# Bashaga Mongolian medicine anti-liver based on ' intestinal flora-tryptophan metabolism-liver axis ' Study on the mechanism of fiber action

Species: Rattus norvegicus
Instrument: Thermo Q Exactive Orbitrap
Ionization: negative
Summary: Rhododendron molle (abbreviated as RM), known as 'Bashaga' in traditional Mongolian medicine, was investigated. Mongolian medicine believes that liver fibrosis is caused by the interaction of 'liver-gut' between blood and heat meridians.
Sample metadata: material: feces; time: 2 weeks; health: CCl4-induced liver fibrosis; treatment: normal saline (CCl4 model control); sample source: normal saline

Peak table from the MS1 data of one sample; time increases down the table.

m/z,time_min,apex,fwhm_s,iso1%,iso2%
346.843,0.27,3.8e4,41,-,-
145.930,0.30,1.8e5,54,-,-
326.847,0.30,1.0e5,52,-,-
343.837,0.30,6.1e4,52,-,-
395.792,0.30,2.5e4,43,-,-
313.812,0.30,2.4e4,13,-,-
225.827,0.30,2.3e4,41,-,-
375.830,0.30,1.8e4,39,-,-
176.961,0.34,3.0e4,22,-,-
244.897,0.45,6.7e4,48,-,-
420.814,0.45,4.6e4,46,-,-
325.864,0.45,2.6e4,30,-,-
118.942,0.45,2.5e4,9,-,-
299.827,0.45,2.3e4,20,-,-
257.913,0.45,2.2e4,33,-,-
223.848,0.45,2.0e4,11,-,-
309.869,0.45,1.8e4,15,-,-
196.921,0.45,1.8e4,37,-,-
102.947,0.49,1.1e5,54,-,-
226.909,0.49,9.9e4,52,-,-
209.918,0.49,5.6e4,52,-,-
279.861,0.49,2.7e4,30,-,-
333.769,0.49,2.6e4,24,-,-
199.886,0.49,2.1e4,13,-,-
258.857,0.49,1.9e4,24,-,-
249.892,0.56,5.4e4,48,-,-
198.903,0.56,2.1e4,20,-,-
246.895,0.60,5.2e4,46,-,-
116.924,0.60,4.3e4,43,-,-
245.903,0.63,5.2e4,50,-,-
249.907,0.63,4.3e4,46,-,-
197.906,0.63,3.9e4,33,-,-
349.867,0.63,2.3e4,28,-,-
131.070,0.63,2.1e4,22,-,-
119.922,0.63,1.9e4,22,-,-
168.889,0.63,1.8e4,26,-,-
393.796,0.67,6.3e4,46,-,-
210.820,0.70,2.1e4,11,-,-
180.941,0.70,2.1e4,33,-,-
346.829,0.70,2.0e4,24,-,-
